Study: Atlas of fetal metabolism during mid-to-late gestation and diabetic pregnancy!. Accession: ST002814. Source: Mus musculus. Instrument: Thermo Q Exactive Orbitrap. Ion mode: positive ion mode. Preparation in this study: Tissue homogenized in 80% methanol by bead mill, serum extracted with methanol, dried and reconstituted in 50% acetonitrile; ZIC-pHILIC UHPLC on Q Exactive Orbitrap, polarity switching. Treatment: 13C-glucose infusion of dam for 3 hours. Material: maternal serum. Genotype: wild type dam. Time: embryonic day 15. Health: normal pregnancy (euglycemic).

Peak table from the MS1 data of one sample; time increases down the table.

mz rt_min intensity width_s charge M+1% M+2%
160.9566 16.93 1.2e5 10 - - -
243.9798 16.93 6.7e4 60 - - -
288.0058 16.93 6.5e4 64 - - -
94.9200 16.93 6.0e4 13 - - -
160.9294 16.93 4.8e4 29 - - -
462.1447 16.93 1.6e4 381 - - -
160.9094 16.98 1.0e5 30 - - -
252.0480 16.98 5.7e4 82 - - -
176.8843 16.98 5.2e4 30 - - -
112.9798 16.98 4.3e4 37 - - -
421.1718 16.98 1.6e4 51 - - -
147.9976 17.04 1.5e4 20 - - -
184.8524 17.04 1.5e4 13 - - -
251.0536 17.09 5.8e4 85 - - -
144.9741 17.15 4.3e4 34 - - -
94.9548 17.15 1.6e4 41 - - -
274.9093 17.15 1.6e4 23 - - -
720.6975 17.15 1.1e4 41 - - -
620.7440 17.15 9.8e3 66 - - -
494.7665 17.20 1.3e4 127 - - -
864.7049 17.20 9.3e3 113 - - -
662.7352 17.26 1.0e4 77 - - -
228.1953 17.26 9.5e3 241 - - -
671.7229 17.26 7.3e3 41 - - -
578.7525 17.26 7.1e3 70 - - -
212.0834 17.31 1.2e4 24 - - -
702.7214 17.31 8.0e3 31 - - -
709.7096 17.31 7.0e3 34 - - -
78.9749 17.37 1.2e4 27 - - -
277.1982 17.37 6.7e3 220 - - -
143.9846 17.37 5.4e3 28 - - -
601.7675 17.42 7.7e3 35 - - -
804.6830 17.42 6.3e3 28 - - -
212.1029 17.48 1.1e4 41 - - -
721.7003 17.48 7.0e3 27 - - -
245.9782 17.54 6.1e3 21 - - -
710.7088 17.60 6.9e3 28 - - -
667.7185 17.60 6.6e3 24 - - -
101.0712 17.60 6.5e3 89 - - -
560.7243 17.60 5.9e3 21 - - -
